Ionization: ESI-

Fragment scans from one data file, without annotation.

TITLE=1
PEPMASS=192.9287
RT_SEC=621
mz;Abund
89.9256;110
90.9335;999

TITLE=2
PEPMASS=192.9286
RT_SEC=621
mz;Abund
89.9255;103
90.9334;999

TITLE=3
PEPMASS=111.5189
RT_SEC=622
mz;Abund
57.9350;27
70.9419;50
79.9967;29
88.0042;999
89.0019;815
97.0095;585
98.0072;524
106.0148;53
107.0128;28

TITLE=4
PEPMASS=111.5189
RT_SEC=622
mz;Abund
70.9417;39
78.9988;31
79.9967;30
88.0043;999
89.0020;962
97.0096;605
98.0072;583
106.0145;27
107.0123;57

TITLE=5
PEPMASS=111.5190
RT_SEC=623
mz;Abund
70.9418;36
78.9989;37
79.9967;39
88.0042;999
89.0019;952
97.0096;621
98.0072;537
106.0149;47
107.0126;31

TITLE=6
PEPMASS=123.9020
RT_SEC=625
mz;Abund
123.9020;999

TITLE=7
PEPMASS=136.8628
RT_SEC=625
mz;Abund
92.9200;57
108.8996;23
136.8629;999

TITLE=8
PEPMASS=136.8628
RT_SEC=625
mz;Abund
108.8996;77
136.8630;999

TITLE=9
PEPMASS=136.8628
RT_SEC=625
mz;Abund
136.8629;999
136.8911;93

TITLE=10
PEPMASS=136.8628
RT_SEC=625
mz;Abund
92.9198;57
108.8995;24
136.8627;999

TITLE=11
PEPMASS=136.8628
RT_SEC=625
mz;Abund
108.8995;64
136.8627;999

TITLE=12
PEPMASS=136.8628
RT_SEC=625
mz;Abund
136.8628;999
136.8910;100

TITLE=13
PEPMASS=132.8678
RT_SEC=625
mz;Abund
115.9206;28
132.8679;999

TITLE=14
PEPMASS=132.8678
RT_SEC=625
mz;Abund
115.9207;905
132.8678;999

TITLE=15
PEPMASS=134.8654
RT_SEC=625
mz;Abund
134.8653;999
134.8942;105

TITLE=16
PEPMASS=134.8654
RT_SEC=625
mz;Abund
99.9258;22
134.8657;999

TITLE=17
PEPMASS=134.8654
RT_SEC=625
mz;Abund
134.8655;999
134.8943;95

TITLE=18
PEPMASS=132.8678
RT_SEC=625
mz;Abund
115.9206;26
132.8677;999

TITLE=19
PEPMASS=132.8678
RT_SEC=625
mz;Abund
115.9208;999
132.8680;959

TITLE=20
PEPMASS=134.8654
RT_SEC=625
mz;Abund
134.8656;999
134.8945;103

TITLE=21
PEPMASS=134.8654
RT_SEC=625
mz;Abund
99.9257;18
134.8658;999

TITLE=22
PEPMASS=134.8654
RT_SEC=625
mz;Abund
134.8657;999
134.8945;85

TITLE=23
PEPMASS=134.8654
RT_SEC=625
mz;Abund
134.8656;999
134.8950;56

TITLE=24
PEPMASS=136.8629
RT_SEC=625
mz;Abund
123.9020;262
125.8998;117
127.8972;33
132.8679;935
134.8655;999
136.8629;308

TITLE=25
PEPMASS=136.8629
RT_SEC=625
mz;Abund
92.9199;59
108.8996;30
136.8629;999

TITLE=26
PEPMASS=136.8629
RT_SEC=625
mz;Abund
136.8630;604
136.8917;999

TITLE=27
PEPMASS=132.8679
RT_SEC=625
mz;Abund
115.9209;685
132.8680;999

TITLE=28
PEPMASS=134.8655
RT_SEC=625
mz;Abund
134.8656;999
134.8946;213

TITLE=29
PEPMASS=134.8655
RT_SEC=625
mz;Abund
117.9185;38
134.8656;999

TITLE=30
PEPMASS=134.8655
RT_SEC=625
mz;Abund
134.8657;999
134.8946;159

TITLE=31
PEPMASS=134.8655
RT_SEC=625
mz;Abund
134.8656;999
134.8949;59

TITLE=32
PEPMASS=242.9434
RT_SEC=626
mz;Abund
146.9613;354
174.9562;999

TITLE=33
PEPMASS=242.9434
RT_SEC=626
mz;Abund
146.9611;377
174.9560;999

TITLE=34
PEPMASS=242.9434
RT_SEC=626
mz;Abund
146.9613;346
174.9563;999

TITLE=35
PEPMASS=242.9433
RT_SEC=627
mz;Abund
146.9613;390
174.9562;999

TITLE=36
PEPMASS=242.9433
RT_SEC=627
mz;Abund
146.9612;374
174.9561;999

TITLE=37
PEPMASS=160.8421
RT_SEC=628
mz;Abund
158.8469;60
160.8423;999

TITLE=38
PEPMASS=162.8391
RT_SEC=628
mz;Abund
118.9926;28
162.8394;999

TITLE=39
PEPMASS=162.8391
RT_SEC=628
mz;Abund
118.9926;84
162.8396;999

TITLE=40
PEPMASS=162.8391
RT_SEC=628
mz;Abund
118.9926;235
162.8393;999

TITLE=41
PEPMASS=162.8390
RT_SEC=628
mz;Abund
118.9925;33
162.8392;999

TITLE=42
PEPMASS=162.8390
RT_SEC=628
mz;Abund
118.9924;102
162.8391;999

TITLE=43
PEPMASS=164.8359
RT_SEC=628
mz;Abund
136.9323;647
164.8361;999

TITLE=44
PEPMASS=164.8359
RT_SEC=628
mz;Abund
117.9286;70
136.9323;82
164.8365;999

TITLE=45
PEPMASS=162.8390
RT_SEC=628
mz;Abund
118.9925;30
162.8392;999

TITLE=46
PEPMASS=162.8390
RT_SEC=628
mz;Abund
118.9926;82
162.8394;999

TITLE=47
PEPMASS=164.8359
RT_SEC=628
mz;Abund
108.9374;29
136.9324;722
164.8364;999

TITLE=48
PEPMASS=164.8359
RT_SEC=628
mz;Abund
117.9288;61
136.9323;108
164.8365;999

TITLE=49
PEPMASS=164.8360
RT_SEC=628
mz;Abund
108.9375;21
136.9325;588
164.8364;999

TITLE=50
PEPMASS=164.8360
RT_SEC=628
mz;Abund
117.9288;68
136.9325;77
164.8367;999

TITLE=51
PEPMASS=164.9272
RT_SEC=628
mz;Abund
164.9273;999

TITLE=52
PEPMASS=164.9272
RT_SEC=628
mz;Abund
136.9325;999
164.9274;129

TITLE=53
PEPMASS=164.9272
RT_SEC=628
mz;Abund
136.9325;999
164.9272;130

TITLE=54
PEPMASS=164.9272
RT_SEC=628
mz;Abund
136.9324;999
164.9273;117

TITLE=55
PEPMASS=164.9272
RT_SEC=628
mz;Abund
136.9324;999

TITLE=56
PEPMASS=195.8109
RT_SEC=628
mz;Abund
160.8423;920
195.8114;999

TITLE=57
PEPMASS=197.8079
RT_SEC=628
mz;Abund
160.8422;241
162.8393;642
197.8082;999

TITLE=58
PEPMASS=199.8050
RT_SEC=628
mz;Abund
162.8394;479
164.8363;412
199.8053;999

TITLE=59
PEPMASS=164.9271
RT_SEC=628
mz;Abund
136.9323;999

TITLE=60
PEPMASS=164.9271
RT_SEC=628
mz;Abund
136.9325;999
164.9274;134

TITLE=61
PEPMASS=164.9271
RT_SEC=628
mz;Abund
136.9325;999
164.9272;136

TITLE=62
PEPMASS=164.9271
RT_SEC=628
mz;Abund
136.9322;999

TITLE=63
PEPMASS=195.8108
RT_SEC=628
mz;Abund
160.8423;865
195.8112;999

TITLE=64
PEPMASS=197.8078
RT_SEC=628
mz;Abund
160.8422;238
162.8392;660
197.8081;999

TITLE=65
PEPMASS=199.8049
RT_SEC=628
mz;Abund
162.8391;473
164.8360;418
199.8050;999

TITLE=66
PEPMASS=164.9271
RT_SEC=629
mz;Abund
136.9322;999

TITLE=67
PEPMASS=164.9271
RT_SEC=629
mz;Abund
136.9326;999
164.9274;126

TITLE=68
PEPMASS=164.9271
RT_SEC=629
mz;Abund
136.9325;999
164.9274;131

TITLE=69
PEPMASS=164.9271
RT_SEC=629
mz;Abund
136.9325;999

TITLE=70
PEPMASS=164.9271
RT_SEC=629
mz;Abund
136.9326;999

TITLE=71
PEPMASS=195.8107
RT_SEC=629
mz;Abund
195.8109;999

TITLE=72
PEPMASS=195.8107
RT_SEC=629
mz;Abund
160.8419;908
195.8109;999

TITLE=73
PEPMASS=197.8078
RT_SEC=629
mz;Abund
160.8422;264
162.8392;679
197.8081;999

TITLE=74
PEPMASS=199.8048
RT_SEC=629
mz;Abund
162.8393;492
164.8362;437
199.8052;999

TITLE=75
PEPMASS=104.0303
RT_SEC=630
mz;Abund
81.5205;193
90.5259;245
102.0339;999
104.0303;28

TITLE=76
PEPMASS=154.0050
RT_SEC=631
mz;Abund
102.0339;999
104.0303;28
111.0391;77
125.9862;133
139.0179;79
154.0050;18

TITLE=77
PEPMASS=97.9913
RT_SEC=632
mz;Abund
97.9913;999

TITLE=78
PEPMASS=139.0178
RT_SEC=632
mz;Abund
102.0338;999
104.0302;27
111.0390;92
139.0179;98

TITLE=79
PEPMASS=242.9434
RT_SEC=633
mz;Abund
146.9613;360
174.9563;999

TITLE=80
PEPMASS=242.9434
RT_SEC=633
mz;Abund
146.9613;319
174.9563;999

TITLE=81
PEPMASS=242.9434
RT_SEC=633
mz;Abund
146.9612;402
174.9561;999

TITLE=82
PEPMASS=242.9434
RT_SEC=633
mz;Abund
146.9613;387
174.9563;999

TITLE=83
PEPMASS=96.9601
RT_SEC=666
mz;Abund
91.0036;513
96.9600;999

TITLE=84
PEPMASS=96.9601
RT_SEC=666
mz;Abund
78.9590;44
79.9573;38
96.9602;999

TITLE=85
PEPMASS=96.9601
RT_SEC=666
mz;Abund
78.9590;52
96.9602;999

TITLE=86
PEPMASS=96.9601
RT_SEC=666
mz;Abund
78.9589;51
96.9602;999

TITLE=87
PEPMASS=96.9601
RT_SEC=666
mz;Abund
78.9588;63
96.9601;999

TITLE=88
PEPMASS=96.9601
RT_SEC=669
mz;Abund
78.9588;50
96.9601;999

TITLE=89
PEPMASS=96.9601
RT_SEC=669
mz;Abund
78.9588;49
96.9601;999

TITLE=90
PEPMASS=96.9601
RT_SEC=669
mz;Abund
78.9588;70
96.9600;999

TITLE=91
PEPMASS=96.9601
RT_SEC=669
mz;Abund
78.9590;45
96.9602;999

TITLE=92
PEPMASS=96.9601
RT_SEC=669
mz;Abund
78.9589;91
96.9602;999
